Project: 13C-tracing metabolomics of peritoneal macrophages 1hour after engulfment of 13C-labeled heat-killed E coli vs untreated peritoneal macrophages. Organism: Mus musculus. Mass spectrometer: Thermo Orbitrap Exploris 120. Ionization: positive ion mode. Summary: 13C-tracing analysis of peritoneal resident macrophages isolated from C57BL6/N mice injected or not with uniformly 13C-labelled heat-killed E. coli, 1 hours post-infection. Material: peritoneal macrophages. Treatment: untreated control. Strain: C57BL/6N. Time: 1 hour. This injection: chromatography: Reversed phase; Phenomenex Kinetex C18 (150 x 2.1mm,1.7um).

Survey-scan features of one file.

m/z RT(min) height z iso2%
257.977 0.57 1.4e5 - -
230.890 0.57 1.4e5 - -
162.007 0.57 1.3e5 - -
91.524 0.57 1.3e5 - -
232.928 0.57 1.1e5 - -
90.028 0.57 1.1e5 - -
146.030 0.57 1.0e5 - -
265.903 0.57 9.8e4 - -
72.081 0.57 9.1e4 - -
242.000 0.57 8.9e4 - -
122.547 0.57 8.8e4 - -
243.922 0.57 8.6e4 - -
266.911 0.57 7.9e4 - -
101.528 0.57 7.2e4 - -
266.938 0.57 7.0e4 - -
269.921 0.57 6.8e4 - -
347.817 0.57 6.5e4 - -
312.943 0.57 6.5e4 - -
188.176 0.57 4.1e5 - -
133.097 0.57 2.9e5 - -
91.543 0.57 1.9e5 - -
289.927 0.57 1.6e5 - -
130.086 0.57 1.3e5 - -
89.107 0.57 1.1e5 - -
204.134 0.57 9.9e4 - -
84.038 0.57 7.1e4 - -
190.979 0.57 6.5e4 - -
72.009 0.57 6.3e4 - -
146.165 0.57 4.5e5 - -
156.077 0.57 2.7e5 - -
174.009 0.57 1.8e5 - -
245.186 0.57 1.3e5 - -
149.953 0.57 1.0e5 - -
116.071 0.57 9.8e4 - -
220.935 0.58 1.6e6 - -
152.947 0.58 4.9e5 - -
204.957 0.58 3.2e5 - -
253.910 0.58 2.8e5 - -
298.877 0.58 2.5e5 - -
366.865 0.58 2.2e5 - -
168.919 0.58 2.0e5 - -
434.852 0.58 2.0e5 - -
170.958 0.58 1.4e5 - -
209.946 0.58 1.4e5 - -
570.828 0.58 1.3e5 - -
191.077 0.58 1.2e5 - -
193.974 0.58 1.1e5 - -
450.825 0.58 1.0e5 - -
288.922 0.58 1.7e6 - -
440.869 0.58 1.1e6 1 -
372.882 0.58 1.1e6 - -
508.857 0.58 7.9e5 - -
356.909 0.58 7.5e5 - -
424.897 0.58 7.2e5 - -
236.907 0.58 7.2e5 - -
576.844 0.58 6.6e5 - -
492.884 0.58 5.9e5 - -
272.944 0.58 5.7e5 - -
189.160 0.58 4.4e5 - -
560.872 0.58 4.2e5 - -
628.859 0.58 3.7e5 - -
848.795 0.58 3.1e5 - -
340.932 0.58 3.0e5 - -
696.846 0.58 3.0e5 - -
764.834 0.58 2.5e5 - -
832.822 0.58 2.2e5 - -
408.919 0.58 2.2e5 - -
476.907 0.58 1.8e5 - -
225.915 0.58 1.7e5 - -
293.209 0.58 1.6e5 - -
544.894 0.58 1.6e5 - -
164.930 0.58 1.6e5 - -
612.882 0.58 1.5e5 - -
303.897 0.58 1.4e5 - -
275.892 0.58 1.2e5 - -
349.892 0.58 1.2e5 - -
767.842 0.58 1.1e5 - -
177.061 0.58 1.1e5 - -
374.882 0.58 9.6e4 - -
281.904 0.58 8.5e4 - -
209.115 0.58 8.1e4 - -
300.905 0.58 7.8e4 - -
438.874 0.58 7.8e4 - -
389.884 0.58 7.7e4 - -
181.139 0.58 7.3e4 - -
417.879 0.58 7.1e4 - -
361.890 0.58 7.0e4 - -
178.059 0.58 6.8e4 - -
232.917 0.58 6.7e4 - -
370.886 0.58 6.5e4 - -
274.942 0.58 6.2e4 - -
175.119 0.59 1.3e6 1 -
906.826 0.59 1.3e6 1 -
744.845 0.59 9.1e5 - -
668.870 0.59 7.8e5 - -
642.863 0.59 6.8e5 - -
736.858 0.59 6.0e5 - -
812.832 0.59 5.8e5 1 -
644.832 0.59 5.8e5 - -
880.819 0.59 5.0e5 - -
